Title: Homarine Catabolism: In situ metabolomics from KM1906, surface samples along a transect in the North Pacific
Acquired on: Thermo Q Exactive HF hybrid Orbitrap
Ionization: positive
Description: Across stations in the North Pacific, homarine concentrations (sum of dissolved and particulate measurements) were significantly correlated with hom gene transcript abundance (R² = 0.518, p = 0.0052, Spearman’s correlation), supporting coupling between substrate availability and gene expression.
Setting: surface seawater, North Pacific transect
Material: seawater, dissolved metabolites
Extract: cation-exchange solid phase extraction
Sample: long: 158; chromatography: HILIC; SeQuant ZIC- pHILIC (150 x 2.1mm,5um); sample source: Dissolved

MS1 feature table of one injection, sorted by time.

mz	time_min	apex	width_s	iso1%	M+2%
443.899	16.15	1.5e4	11	-	-
266.915	16.16	1.7e4	85	-	-
375.938	16.16	1.5e4	10	-	-
520.355	16.18	1.7e4	23	-	-
318.939	16.19	4.9e4	181	-	-
392.960	16.19	3.9e4	182	-	-
211.169	16.19	1.6e4	67	-	-
444.895	16.21	2.2e4	139	-	-
111.039	16.21	1.6e4	7	-	-
471.936	16.21	1.5e4	38	-	-
170.118	16.21	1.5e4	48	-	-
513.946	16.22	2.0e4	100	-	-
101.079	16.22	1.6e4	76	-	-
678.827	16.22	1.6e4	40	-	-
61.048	16.24	1.6e4	50	-	-
268.893	16.24	1.4e4	9	-	-
89.060	16.25	1.6e4	58	-	-
240.884	16.27	1.8e4	61	-	-
84.058	16.27	1.7e4	58	-	-
227.261	16.27	1.5e4	24	-	-
60.058	16.29	4.2e4	5	-	-
162.907	16.29	2.9e4	62	-	-
656.845	16.29	2.2e4	120	-	-
124.041	16.30	1.6e4	13	-	-
214.905	16.30	1.5e4	6	-	-
101.108	16.30	1.4e4	18	-	-
366.917	16.33	1.9e4	32	-	-
208.127	16.33	1.7e4	15	-	-
162.984	16.33	1.5e4	11	-	-
390.964	16.36	4.1e4	164	-	-
426.884	16.36	1.4e4	52	-	-
582.839	16.38	3.1e4	166	-	-
443.899	16.38	1.6e4	21	-	-
591.923	16.43	1.6e4	4	-	-
60.058	16.44	3.7e4	56	-	-
216.159	16.44	1.6e4	60	-	-
244.933	16.46	3.8e4	172	-	-
475.893	16.46	3.3e4	137	-	-
518.901	16.46	3.3e4	110	-	-
112.095	16.46	1.6e4	22	-	-
503.864	16.51	1.5e4	25	-	-
660.817	16.54	1.7e4	39	-	-
229.199	16.54	1.5e4	69	-	-
595.882	16.55	1.7e4	55	-	-
579.866	16.55	1.5e4	53	-	-
334.090	16.55	1.5e4	12	-	-
96.056	16.57	4.7e4	17	-	-
159.022	16.57	3.7e4	7	-	-
85.051	16.57	3.4e4	21	-	-
70.041	16.57	2.3e4	6	-	-
577.871	16.57	1.8e4	48	-	-
107.061	16.57	1.8e4	17	-	-
416.373	16.57	1.7e4	44	-	-
106.065	16.57	1.6e4	7	-	-
421.873	16.57	1.5e4	19	-	-
137.057	16.58	2.4e4	7	-	-
124.040	16.58	1.6e4	19	-	-
173.081	16.58	1.6e4	20	-	-
130.061	16.60	1.9e4	158	-	-
72.045	16.62	1.7e4	50	-	-
179.064	16.62	1.5e4	11	-	-
227.259	16.63	1.8e4	19	-	-
471.936	16.63	1.6e4	18	-	-
383.876	16.63	1.5e4	27	-	-
209.154	16.63	1.4e4	11	-	-
261.143	16.65	1.9e4	113	-	-
473.897	16.68	2.5e4	92	-	-
93.070	16.68	1.7e4	192	-	-
357.973	16.69	2.4e4	146	-	-
195.088	16.71	1.9e4	83	-	-
149.117	16.72	1.8e4	166	-	-
354.051	16.72	1.5e4	22	-	-
178.123	16.74	1.8e4	137	-	-
117.066	16.74	1.5e4	10	-	-
197.153	16.76	1.6e4	29	-	-
213.278	16.76	1.6e4	30	-	-
135.067	16.77	2.0e4	8	-	-
209.153	16.77	1.4e4	8	-	-
213.077	16.82	1.5e4	39	-	-
182.027	16.82	1.5e4	82	-	-
139.050	16.83	1.6e4	31	-	-
101.108	16.83	1.5e4	16	-	-
164.107	16.83	1.4e4	16	-	-
395.920	16.86	5.2e4	180	-	-
166.050	16.88	1.6e4	11	-	-
212.212	16.88	1.4e4	39	-	-
124.042	16.91	2.2e4	22	-	-
620.781	16.91	1.4e4	11	-	-
477.869	16.94	1.6e4	48	-	-
87.045	16.94	1.5e4	21	-	-
112.095	16.96	1.5e4	37	-	-
77.039	16.97	4.3e4	37	-	-
124.041	16.97	1.9e4	14	-	-
678.826	16.97	1.6e4	20	-	-
210.196	16.97	1.5e4	19	-	-
340.348	16.99	1.6e4	24	-	-
317.943	16.99	1.5e4	15	-	-
275.928	17.01	1.5e4	19	-	-
381.880	17.04	2.2e4	68	-	-
195.122	17.04	1.8e4	34	-	-
315.920	17.04	1.5e4	23	-	-
354.051	17.04	1.4e4	19	-	-
422.869	17.05	5.1e4	184	-	-
447.347	17.05	1.7e4	22	-	-
471.936	17.05	1.5e4	8	-	-
517.904	17.07	1.9e4	28	-	-
581.842	17.07	1.5e4	40	-	-
266.915	17.08	1.8e4	35	-	-
227.262	17.08	1.7e4	29	-	-
158.118	17.10	1.4e4	82	-	-
303.903	17.11	1.6e4	19	-	-
242.955	17.11	1.5e4	7	-	-
423.869	17.11	1.4e4	9	-	-
63.064	17.13	1.7e4	42	-	-
209.154	17.16	1.7e4	24	-	-
137.057	17.18	2.8e4	14	-	-
84.045	17.18	1.9e4	30	-	-
96.056	17.19	5.0e4	16	-	-
85.051	17.19	4.1e4	17	-	-
213.160	17.19	2.2e4	84	-	-
113.046	17.19	1.9e4	14	-	-
312.987	17.19	1.6e4	32	-	-
213.077	17.19	1.6e4	8	-	-
106.065	17.19	1.5e4	16	-	-
517.904	17.19	1.4e4	7	-	-
108.056	17.21	1.8e4	47	-	-
86.097	17.21	1.7e4	28	-	-
604.821	17.21	1.5e4	64	-	-
277.098	17.22	2.0e4	85	-	-
109.065	17.22	2.0e4	97	-	-
70.041	17.22	1.8e4	20	-	-
107.061	17.22	1.6e4	20	-	-
123.081	17.22	1.5e4	36	-	-
280.900	17.24	1.8e4	22	-	-
135.067	17.24	1.7e4	51	-	-
136.076	17.24	1.7e4	34	-	-
89.060	17.24	1.6e4	66	-	-
123.055	17.25	2.6e4	23	-	-
120.081	17.25	2.1e4	9	-	-
274.910	17.25	1.9e4	46	-	-
124.040	17.25	1.5e4	17	-	-
150.091	17.27	1.8e4	10	-	-
421.873	17.27	1.7e4	54	-	-
100.051	17.27	1.7e4	28	-	-
97.051	17.29	1.7e4	23	-	-
67.042	17.30	1.9e4	28	-	-
279.903	17.30	1.5e4	31	-	-
213.278	17.30	1.4e4	35	-	-
155.070	17.32	1.6e4	6	-	-
172.097	17.32	1.4e4	40	-	-
401.887	17.33	5.9e4	184	-	-
108.045	17.33	2.1e4	55	-	-
315.920	17.33	1.6e4	25	-	-
106.972	17.33	1.5e4	103	-	-
120.972	17.35	2.4e4	31	-	-
404.859	17.36	2.3e4	32	-	-
230.916	17.36	1.7e4	34	-	-
499.894	17.36	1.4e4	4	-	-
200.201	17.38	1.7e4	13	-	-
300.885	17.40	3.9e4	34	-	-
275.928	17.40	1.7e4	25	-	-
356.279	17.40	1.7e4	55	-	-
249.185	17.40	1.5e4	72	-	-
351.938	17.40	1.5e4	29	-	-
218.936	17.41	5.7e4	78	-	-
77.039	17.41	4.5e4	24	-	-
124.097	17.41	1.6e4	69	-	-
195.122	17.43	1.5e4	8	-	-
96.958	17.44	5.1e4	88	-	-
186.953	17.44	2.7e4	51	-	-
268.893	17.44	2.1e4	48	-	-
373.949	17.44	2.0e4	18	-	-
207.018	17.44	2.0e4	73	-	-
227.262	17.44	1.7e4	7	-	-
460.854	17.44	1.6e4	12	-	-
573.912	17.44	1.5e4	7	-	-
164.107	17.44	1.5e4	13	-	-
162.929	17.46	7.7e4	80	-	-
399.891	17.46	6.3e4	184	-	-
203.956	17.46	4.4e4	60	-	-
220.925	17.46	4.1e4	69	-	-
136.950	17.46	3.1e4	62	-	-
78.956	17.46	3.0e4	81	-	-
479.863	17.46	2.2e4	48	-	-
105.070	17.46	1.7e4	66	-	-
378.862	17.46	1.5e4	32	-	-
144.927	17.47	7.4e4	93	-	-
168.946	17.47	6.8e4	69	-	-
506.853	17.47	2.0e4	52	-	-
296.918	17.47	1.6e4	13	-	-
416.373	17.47	1.6e4	96	-	-
129.957	17.47	1.6e4	28	-	-
173.081	17.47	1.5e4	73	-	-
164.930	17.49	3.9e4	51	-	-
124.041	17.49	2.2e4	22	-	-
375.938	17.49	2.0e4	34	-	-
502.881	17.49	1.9e4	12	-	-
304.899	17.50	4.0e4	143	-	-
208.934	17.50	2.5e4	31	-	-
242.907	17.50	2.1e4	31	-	-
468.942	17.50	1.7e4	22	-	-
200.968	17.50	1.6e4	55	-	-
484.871	17.50	1.5e4	10	-	-
202.922	17.54	7.4e4	43	-	-
142.948	17.54	5.5e4	68	-	-
452.881	17.54	2.2e4	30	-	-
202.144	17.54	2.1e4	136	-	-
383.876	17.54	1.9e4	48	-	-
72.045	17.54	1.5e4	20	-	-
240.918	17.55	3.6e4	52	-	-
344.892	17.55	2.6e4	79	-	-
214.984	17.55	1.8e4	72	-	-
560.814	17.55	1.7e4	10	-	-
93.045	17.55	1.6e4	17	-	-
164.971	17.55	1.5e4	47	-	-
274.894	17.55	1.5e4	19	-	-
234.918	17.57	5.8e4	48	-	-
250.051	17.57	3.1e4	51	-	-
209.154	17.57	1.9e4	100	-	-
418.895	17.57	1.9e4	7	-	-
266.915	17.57	1.6e4	7	-	-
229.199	17.57	1.5e4	17	-	-
186.944	17.58	2.8e4	52	-	-
338.870	17.60	2.0e4	58	-	-
111.117	17.63	1.6e4	33	-	-
124.041	17.63	1.6e4	8	-	-
352.937	17.69	2.1e4	19	-	-
286.874	17.69	1.7e4	17	-	-
200.128	17.69	1.5e4	15	-	-
341.862	17.71	3.7e4	19	-	-
640.787	17.71	2.8e4	21	-	-
357.892	17.71	2.8e4	18	-	-
139.075	17.71	2.1e4	173	-	-
539.843	17.71	1.6e4	8	-	-
265.177	17.71	1.6e4	23	-	-
322.826	17.72	2.8e4	21	-	-
182.027	17.72	1.4e4	34	-	-
77.039	17.74	4.7e4	8	-	-
384.829	17.74	2.8e4	23	-	-
124.041	17.74	2.4e4	21	-	-
544.799	17.74	2.3e4	26	-	-
230.175	17.74	1.7e4	133	-	-
157.086	17.74	1.7e4	34	-	-
129.066	17.74	1.6e4	8	-	-
108.056	17.74	1.5e4	32	-	-
285.964	17.75	6.4e4	18	-	-
300.844	17.75	5.9e4	20	-	-
153.091	17.75	3.1e4	72	-	-
319.880	17.75	3.0e4	15	-	-
624.729	17.75	2.5e4	15	-	-
581.761	17.75	2.3e4	10	-	-
195.088	17.75	1.8e4	31	-	-
325.885	17.75	1.7e4	24	-	-
111.044	17.75	1.6e4	73	-	-
168.123	17.75	1.5e4	13	-	-
576.805	17.75	1.4e4	10	-	-
798.721	17.77	5.8e4	9	-	-
781.695	17.77	5.5e4	8	-	-
592.836	17.77	3.2e4	11	-	-
363.844	17.77	2.6e4	19	-	-
584.791	17.77	2.5e4	24	-	-
535.780	17.77	2.4e4	11	-	-
303.903	17.77	2.4e4	24	-	-
517.862	17.77	2.4e4	19	-	-
759.712	17.77	2.2e4	9	-	-
540.741	17.77	2.2e4	11	-	-
754.757	17.78	5.8e4	8	-	-
771.784	17.78	5.8e4	7	-	-
542.889	17.78	4.1e4	11	-	-
788.811	17.78	3.1e4	8	-	-
258.930	17.78	2.7e4	15	-	-
516.863	17.78	2.7e4	17	-	-
369.861	17.78	2.3e4	24	-	-
521.818	17.78	2.2e4	9	-	-
302.990	17.78	1.7e4	16	-	-
568.733	17.80	6.5e4	14	-	-
278.862	17.80	6.2e4	17	-	-
382.888	17.80	4.8e4	19	-	-
298.959	17.80	3.9e4	13	-	-
803.676	17.80	3.8e4	10	-	-
569.827	17.80	3.6e4	14	-	-
547.845	17.80	3.6e4	13	-	-
602.746	17.80	3.2e4	14	62	-
574.825	17.80	2.7e4	11	-	-
366.911	17.80	2.5e4	21	-	-
579.781	17.80	2.3e4	16	-	-
562.720	17.80	2.3e4	11	-	-
531.885	17.80	1.9e4	8	-	-
109.065	17.80	1.7e4	30	-	-
211.170	17.80	1.6e4	29	-	-
793.766	17.82	5.3e4	8	-	-
597.791	17.82	5.2e4	12	-	-
264.893	17.82	4.7e4	15	-	-
786.650	17.82	2.6e4	9	-	-
179.064	17.82	2.2e4	8	-	-
166.050	17.82	2.1e4	54	-	-
121.101	17.82	1.8e4	47	-	-
227.258	17.82	1.8e4	65	-	-
490.894	17.82	1.7e4	11	-	-
252.144	17.82	1.7e4	8	-	-
495.849	17.82	1.6e4	16	-	-
808.631	17.83	2.4e4	12	-	-
195.138	17.83	1.6e4	50	-	-
337.890	17.83	1.6e4	16	-	-
344.929	17.85	2.8e4	15	-	-
425.856	17.85	2.2e4	21	-	-
590.715	17.85	2.0e4	15	-	-
439.884	17.85	1.8e4	16	-	-
125.082	17.85	1.6e4	17	-	-
328.834	17.86	6.5e4	24	-	-
197.154	17.86	1.8e4	88	-	-
522.817	17.86	1.7e4	24	-	-
289.248	17.86	1.5e4	12	-	-
591.809	17.86	1.5e4	14	-	-
347.878	17.88	7.1e4	21	-	-
562.809	17.88	2.4e4	11	-	-
210.196	17.88	1.8e4	14	-	-
211.062	17.88	1.6e4	97	-	-
520.355	17.89	3.0e4	19	-	-
216.159	17.89	1.7e4	57	-	-
123.081	17.89	1.6e4	17	-	-
480.817	17.91	2.3e4	28	-	-
662.768	17.93	1.9e4	26	-	-
99.044	17.93	1.5e4	39	-	-
86.097	17.94	1.6e4	17	-	-
158.118	17.94	1.6e4	38	-	-
77.039	17.97	4.3e4	13	-	-
140.107	17.97	1.6e4	9	-	-
124.042	18.00	2.0e4	15	-	-
212.212	18.04	1.7e4	105	-	-
153.127	18.04	1.5e4	24	-	-
462.147	18.05	1.6e4	11	-	-
274.894	18.05	1.6e4	8	-	-
213.278	18.08	1.7e4	37	-	-
582.839	18.08	1.6e4	32	-	-
213.077	18.08	1.5e4	10	-	-
392.960	18.10	2.3e4	25	-	-
179.064	18.12	1.5e4	19	-	-
378.863	18.15	1.6e4	10	-	-
423.869	18.15	1.5e4	13	-	-
77.039	18.16	3.9e4	11	-	-
323.910	18.16	1.9e4	87	-	-
108.045	18.16	1.5e4	54	-	-
228.105	18.18	2.0e4	36	-	-
124.041	18.18	2.0e4	11	-	-
500.890	18.18	1.6e4	53	-	-
280.163	18.18	1.5e4	8	-	-
506.853	18.18	1.4e4	16	-	-
556.842	18.21	1.4e4	7	-	-
300.928	18.27	2.2e4	43	-	-
130.065	18.27	1.7e4	17	-	-
442.814	18.29	2.1e4	12	-	-
420.832	18.29	1.9e4	11	-	-
365.931	18.29	1.4e4	7	-	-
359.881	18.30	6.5e4	12	-	-
357.973	18.30	1.6e4	27	-	-
266.915	18.30	1.5e4	27	-	-
214.984	18.32	1.8e4	85	-	-
362.928	18.32	1.7e4	72	-	-
105.070	18.32	1.5e4	30	-	-
387.912	18.33	2.1e4	8	-	-
435.951	18.33	1.7e4	74	-	-
430.782	18.33	1.5e4	8	-	-
373.949	18.33	1.4e4	15	-	-
184.920	18.33	1.4e4	9	-	-
408.800	18.35	2.6e4	16	-	-
261.143	18.35	1.8e4	69	-	-
124.040	18.37	1.7e4	13	-	-
504.861	18.37	1.5e4	30	-	-
207.018	18.38	2.0e4	184	-	-
111.044	18.38	1.6e4	10	-	-
469.938	18.40	3.8e4	22	-	-
193.002	18.40	2.4e4	49	-	-
462.147	18.40	1.6e4	31	-	-
297.960	18.40	1.6e4	18	-	-
141.983	18.40	1.5e4	47	-	-
104.107	18.40	1.5e4	30	-	-
303.914	18.41	1.5e4	11	-	-
241.003	18.43	1.5e4	11	-	-
86.097	18.44	1.9e4	20	-	-
506.852	18.44	1.8e4	101	-	-
600.849	18.44	1.5e4	80	-	-
77.039	18.46	3.8e4	21	-	-
101.035	18.46	1.7e4	153	-	-
265.177	18.46	1.7e4	74	-	-
240.142	18.46	1.6e4	38	-	-
179.064	18.48	1.6e4	13	-	-
504.862	18.51	1.5e4	16	-	-
150.091	18.52	1.6e4	15	-	-
230.175	18.55	1.6e4	98	-	-
154.086	18.55	1.6e4	5	-	-
138.091	18.55	1.5e4	13	-	-
77.039	18.58	3.2e4	6	-	-
82.053	18.58	1.5e4	6	-	-
522.872	18.60	1.7e4	47	-	-
97.051	18.60	1.6e4	16	-	-
175.119	18.62	2.8e4	43	-	-
217.950	18.65	1.6e4	22	-	-
124.043	18.66	1.7e4	8	-	-
294.972	18.66	1.6e4	40	-	-
